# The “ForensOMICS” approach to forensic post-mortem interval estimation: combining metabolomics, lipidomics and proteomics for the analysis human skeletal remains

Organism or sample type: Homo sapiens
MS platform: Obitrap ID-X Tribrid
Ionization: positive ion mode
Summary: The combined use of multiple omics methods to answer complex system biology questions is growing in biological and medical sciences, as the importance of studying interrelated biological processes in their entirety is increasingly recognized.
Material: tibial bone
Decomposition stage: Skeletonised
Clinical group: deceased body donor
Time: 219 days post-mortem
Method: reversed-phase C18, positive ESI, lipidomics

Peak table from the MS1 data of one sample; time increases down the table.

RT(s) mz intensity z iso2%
338 612.4671 3.6e5 - -
338 646.9694 3.5e5 - -
338 585.4757 3.5e5 - -
338 492.3635 3.5e5 - -
338 627.1012 3.4e5 - -
338 668.9836 3.4e5 - -
338 1184.8432 3.3e5 - -
338 837.0888 3.2e5 - -
338 642.5145 3.2e5 - -
338 1141.8204 3.1e5 - -
338 718.5265 3.0e5 - -
338 665.7959 3.0e5 - -
338 805.5719 2.8e5 - -
338 1033.6724 2.8e5 - -
338 946.6518 2.7e5 - -
338 1038.7757 2.6e5 - -
338 651.4838 2.5e5 - -
338 485.3556 2.5e5 - -
338 470.8520 2.5e5 - -
338 968.1651 2.4e5 - -
338 686.5396 2.4e5 - -
338 793.5654 2.3e5 - -
338 602.4727 2.2e5 - -
338 789.6112 2.1e5 - -
338 990.1783 2.1e5 - -
338 567.0268 2.1e5 - -
338 774.5561 2.1e5 - -
338 762.5523 2.1e5 - -
338 661.4873 2.1e5 - -
338 695.1477 2.0e5 - -
338 994.7494 2.0e5 - -
338 558.4468 2.0e5 - -
338 888.6101 1.9e5 - -
338 1078.7304 1.8e5 - -
338 437.3657 1.8e5 - -
338 709.4450 1.8e5 - -
338 509.5038 1.8e5 - -
338 702.5663 1.7e5 - -
338 656.4949 1.7e5 - -
338 908.6504 1.7e5 - -
338 665.4188 1.7e5 - -
340 613.0946 1.7e5 - -
341 576.4647 5.3e5 1 -
341 506.4563 4.5e5 1 -
341 383.3311 4.4e5 1 -
341 531.4074 3.8e5 1 -
341 524.4673 3.2e5 - -
341 945.6498 2.8e5 - -
341 642.4782 2.8e5 - -
341 910.1219 2.3e5 - -
341 546.4485 2.2e5 - -
341 727.5270 2.2e5 - -
341 507.3689 2.0e5 - -
341 575.4124 1.8e5 - -
341 966.6921 1.7e5 - -
342 539.7177 2.3e5 - -
342 677.5586 1.7e5 - -
342 673.9970 1.7e5 - -
342 1185.8455 1.7e5 - -
343 544.4932 3.1e5 1 -
343 967.6617 2.0e5 - -
343 381.3156 2.0e5 - -
343 749.5389 1.8e5 - -
343 806.5723 1.8e5 - -
346 419.3522 7.0e5 1 -
347 653.5094 3.7e5 1 -
347 597.5181 1.7e5 - -
348 688.4895 7.3e5 - -
350 882.6127 3.9e5 1 -
350 608.0972 1.8e5 - -
354 782.5686 3.7e5 - -
354 708.5407 3.9e5 1 -
354 783.5682 3.3e5 - -
354 805.5718 2.1e5 - -
354 932.1360 2.0e5 - -
354 564.0710 1.7e5 - -
357 672.5561 5.2e5 1 -
357 923.6363 3.5e5 - -
357 690.9959 3.2e5 - -
357 379.3616 2.0e5 - -
357 609.4873 1.7e5 1 -
357 806.6719 4.8e5 1 -
357 946.1520 3.7e5 - -
357 844.5850 3.3e5 - -
357 718.0246 2.5e5 - -
357 778.6407 2.2e5 - -
357 744.5518 2.1e5 1 -
357 666.4664 2.1e5 - -
357 730.5292 1.8e5 - -
360 538.5192 7.9e5 1 -
360 740.5420 2.0e5 - -
360 534.7212 1.8e5 - -
360 706.5383 2.0e5 - -
362 561.5347 2.4e5 - -
362 741.5495 2.3e5 - -
362 642.1116 1.8e5 - -
363 708.5765 4.4e5 1 -
363 764.6250 4.2e5 1 -
363 660.5186 3.1e5 1 -
364 747.5983 2.1e5 1 -
364 721.5773 3.0e5 - -
364 677.4940 2.8e5 - -
364 673.9974 1.7e5 - -
366 766.6391 1.7e5 - -
366 676.4901 6.0e5 - -
366 536.5035 2.0e5 - -
366 926.7065 1.6e5 - -
367 582.5448 3.2e5 1 -
367 683.4995 2.1e5 - -
367 537.4872 2.0e5 - -
369 690.5298 3.7e5 - -
369 485.3556 2.4e5 - -
369 395.3310 2.4e5 - -
369 534.7206 2.3e5 - -
369 578.7465 2.2e5 - -
369 519.4524 2.1e5 - -
369 705.5133 2.0e5 - -
369 528.4983 1.9e5 - -
369 514.4225 1.7e5 - -
370 611.5352 3.5e5 - -
371 578.4126 4.8e5 - -
371 549.0618 4.5e5 - -
371 378.3308 2.0e5 - -
371 441.3293 1.8e5 - -
372 924.2683 7.4e5 1 75
372 952.2998 6.2e5 1 73
372 793.0634 4.8e5 - -
372 491.8756 4.6e5 - -
372 651.7893 2.4e5 - -
372 854.5736 2.2e5 - -
372 612.5374 1.9e5 - -
372 628.6133 1.8e5 - -
372 1061.7246 1.8e5 - -
372 945.6497 2.8e5 - -
373 533.7176 7.5e5 - -
373 564.5343 7.2e5 1 -
373 901.6237 6.3e5 - -
373 771.0505 6.2e5 - -
373 749.0374 6.2e5 - -
373 858.6007 6.0e5 - -
373 1096.7906 5.5e5 - -
373 964.7127 5.4e5 - -
373 880.6134 5.1e5 - -
373 861.6685 4.9e5 - -
373 622.1041 4.8e5 - -
373 702.5013 4.8e5 - -
373 587.5503 4.7e5 1 -
373 593.0877 4.7e5 - -
373 888.1102 4.5e5 - -
373 717.5200 4.5e5 1 -
373 580.4289 4.4e5 - -
373 436.3634 4.3e5 1 -
373 728.5873 4.2e5 1 -
373 558.4158 4.0e5 - -
373 554.3919 3.8e5 - -
373 632.6083 3.7e5 1 -
373 924.6398 3.4e5 - -
373 713.0091 3.4e5 - -
373 761.5465 3.4e5 2 -
373 646.9698 3.3e5 - -
373 744.5823 3.3e5 - -
373 735.0220 3.3e5 - -
373 541.4499 3.3e5 - -
373 480.4257 3.2e5 - -
373 921.6897 3.2e5 - -
373 598.4882 3.0e5 - -
373 1053.7687 3.0e5 - -
373 967.6641 3.0e5 1 -
373 496.4726 2.9e5 - -
373 568.4752 2.9e5 - -
373 837.0893 2.7e5 - -
373 909.6218 2.7e5 1 -
373 695.5114 2.7e5 2 -
373 931.6344 2.3e5 - -
373 519.7111 2.2e5 - -
373 538.5341 2.2e5 - -
373 617.5970 2.1e5 - -
373 583.7437 2.1e5 - -
373 520.3323 2.0e5 - -
373 744.5499 2.0e5 - -
373 444.3326 2.0e5 - -
373 849.5987 1.8e5 - -
373 881.1154 1.8e5 - -
373 448.8392 1.8e5 - -
373 950.7243 1.8e5 - -
373 994.7496 1.7e5 - -
373 607.0944 6.5e5 - -
373 636.7799 4.1e5 3 -
373 704.5422 2.2e5 - -
373 478.4620 2.0e5 - -
373 583.5289 1.9e5 - -
373 739.5360 1.7e5 - -
374 550.9197 1.6e5 - -
375 628.5861 3.2e5 - -
375 642.4441 2.3e5 - -
376 568.7342 3.9e5 - -
376 783.5963 3.1e5 1 -
376 368.3891 2.8e5 - -
376 510.3661 2.1e5 - -
377 745.2607 2.1e5 - -
377 727.5269 1.9e5 - -
377 744.2599 2.5e5 - -
377 834.7029 2.3e5 - -
379 735.5987 2.6e5 1 -
379 710.5567 4.1e5 - -
379 781.6585 3.9e5 1 -
379 696.5766 3.2e5 1 -
379 686.5390 1.7e5 - -
379 1109.7238 1.7e5 1 -
380 750.5479 3.2e5 1 -
380 673.9976 1.9e5 - -
381 664.4911 6.7e5 1 -
381 945.6513 4.7e5 - -
381 445.3789 4.2e5 - -
381 752.6244 3.1e5 - -
381 661.4871 2.2e5 - -
381 762.0503 2.0e5 - -
381 546.4303 1.9e5 - -
382 672.5527 2.3e5 - -
382 901.5824 2.1e5 1 -
383 862.6222 2.2e5 - -
385 722.5912 6.4e5 1 18
385 1029.7270 1.9e5 - -
385 492.3632 3.0e5 - -
385 721.5848 2.7e5 - -
385 832.6853 2.1e5 - -
386 583.7440 1.9e5 - -
386 968.6649 1.6e5 - -
387 498.4001 1.7e5 - -
388 628.4625 8.2e5 1 23
388 668.4815 8.1e5 2 -
388 879.6098 8.1e5 2 -
388 821.5684 8.1e5 2 -
388 572.4314 8.0e5 - -
388 843.5818 7.5e5 2 -
388 728.5871 7.5e5 - -
388 592.7532 7.4e5 - -
388 1096.7903 7.2e5 1 -
388 577.7433 7.2e5 - -
388 749.0371 7.0e5 2 -
388 920.6859 7.0e5 1 -
388 901.6240 6.9e5 1 -
388 607.4289 6.7e5 3 -
388 878.6396 6.7e5 - -
388 923.6364 6.6e5 2 -
388 760.5764 6.4e5 - -
388 1052.7642 6.1e5 1 -
388 788.6082 6.0e5 1 -
388 614.4472 5.8e5 - -
388 706.5833 5.5e5 - -
388 554.4617 5.5e5 - -
388 660.9854 5.3e5 - -
388 865.5944 5.1e5 2 -
388 636.4451 5.1e5 - -
388 1184.8427 5.0e5 1 -
388 466.3740 4.4e5 - -
388 793.0631 4.4e5 - -
388 577.5181 4.1e5 1 -
388 710.5664 4.1e5 - -
388 497.4243 4.1e5 - -
388 622.4390 4.1e5 - -
388 922.6662 4.0e5 - -
388 700.5563 3.9e5 - -
388 576.4104 3.9e5 - -
388 575.4121 3.8e5 - -
388 585.4396 3.8e5 - -
388 640.5352 3.8e5 - -
388 682.5727 3.7e5 - -
388 782.5680 3.7e5 - -
388 598.4882 3.6e5 - -
388 524.4514 3.6e5 - -
388 594.9465 3.6e5 - -
388 864.6234 3.4e5 - -
388 453.3981 3.3e5 - -
388 438.3425 3.3e5 - -
388 746.5251 3.3e5 - -
388 691.5072 3.2e5 - -
388 783.5660 3.2e5 2 -
388 436.3995 3.1e5 - -
388 612.5032 3.1e5 - -
388 542.5137 3.1e5 1 -
388 651.4838 3.1e5 - -
388 931.6332 3.1e5 2 -
388 805.5717 3.0e5 - -
388 619.4390 2.8e5 - -
388 685.5645 2.8e5 - -
388 542.4249 2.8e5 - -
388 968.1641 2.8e5 - -
388 409.3719 2.8e5 - -
388 613.5654 2.6e5 - -
388 695.5100 2.4e5 - -
388 686.5042 2.4e5 - -
388 686.5401 2.4e5 - -
388 602.9435 2.4e5 - -
388 441.3296 2.3e5 - -
388 730.5312 2.2e5 - -
388 614.5473 2.2e5 - -
388 667.5275 2.2e5 1 -
388 739.5367 2.1e5 2 -
388 752.5150 2.1e5 - -
388 775.5497 2.0e5 - -
388 695.1473 1.8e5 - -
388 603.5338 1.7e5 - -
388 673.9982 1.7e5 - -
389 1192.7998 8.1e5 1 -
389 682.9983 8.0e5 - -
389 646.4683 7.9e5 - -
389 876.6600 7.8e5 1 -
389 672.5249 7.7e5 1 -
389 727.0247 7.7e5 - -
389 672.4887 7.2e5 - -
389 832.6343 6.8e5 1 -
389 624.4550 6.8e5 2 -
389 1008.7393 6.5e5 1 -
389 800.5593 5.9e5 - -
389 1140.8165 5.8e5 1 -
389 705.0113 5.7e5 - -
389 716.5518 5.7e5 - -
389 676.4901 5.3e5 - -
389 673.4936 5.1e5 1 -
389 887.6081 4.9e5 - -
389 744.5822 4.8e5 1 -
389 554.4255 4.4e5 - -
389 620.4367 4.4e5 - -
389 760.5400 4.2e5 1 -
389 583.0752 4.2e5 - -
389 945.6504 3.9e5 2 -
389 510.0333 3.7e5 - -
389 627.4360 3.6e5 - -
389 665.7960 3.4e5 3 -
389 616.4888 3.4e5 - -
389 642.4777 3.3e5 - -
389 379.3616 3.2e5 - -
389 804.6037 3.1e5 1 -
389 487.3599 3.0e5 - -
389 612.7604 3.0e5 - -
389 531.3860 2.8e5 - -
389 868.5888 2.7e5 - -
389 804.5658 2.6e5 - -
389 966.6938 2.6e5 - -
389 903.1291 2.6e5 - -
389 794.5864 2.5e5 - -
389 718.0235 2.4e5 2 -
389 572.9330 2.4e5 - -
389 642.5133 2.3e5 - -
389 564.0708 2.1e5 - -
389 774.5559 2.0e5 - -
389 760.1998 1.8e5 - -
389 848.6299 1.8e5 - -
390 798.6150 6.2e5 - -
390 519.3771 6.0e5 - -
390 563.7368 5.5e5 - -
390 680.8063 5.4e5 - -
390 423.3877 4.2e5 - -
390 534.3867 4.0e5 3 -
390 597.7505 3.7e5 - -
390 411.3625 3.2e5 - -
390 465.3771 2.8e5 - -
390 693.5534 2.7e5 - -
390 1104.8251 2.3e5 - -
390 528.9072 2.1e5 - -
390 461.3638 1.9e5 - -
390 453.3618 1.8e5 - -
390 558.4472 1.7e5 - -
390 608.0977 1.7e5 - -
390 734.5546 1.6e5 - -
392 491.3741 6.6e5 - -
392 766.6404 6.5e5 1 -
392 749.6138 6.1e5 1 -
392 724.5050 4.2e5 - -
392 509.6987 3.9e5 - -
392 730.5932 3.6e5 - -
392 568.4771 3.3e5 - -
392 596.5086 3.0e5 - -
392 528.4379 2.9e5 - -
392 525.0428 2.8e5 - -
392 717.5558 2.6e5 - -
392 720.5529 2.5e5 - -
392 1105.8298 2.1e5 - -
392 970.7690 1.9e5 - -
392 578.7467 2.1e5 - -
394 626.5540 5.2e5 1 -
395 505.8910 8.0e5 - -
395 510.4363 7.9e5 1 -
395 554.4622 5.1e5 - -
395 553.7244 4.9e5 - -
395 510.4002 4.5e5 1 -
395 887.6079 2.8e5 - -
395 652.4488 2.3e5 - -
395 1170.8538 2.3e5 - -
395 523.4141 2.2e5 - -
395 550.9200 2.0e5 - -
395 586.4498 1.9e5 - -
395 514.4220 1.9e5 - -
395 946.6529 1.7e5 - -
395 762.0508 1.7e5 - -
396 733.5846 3.9e5 1 -
396 601.6026 3.2e5 - -
396 846.7024 2.5e5 - -
396 700.2335 1.7e5 - -
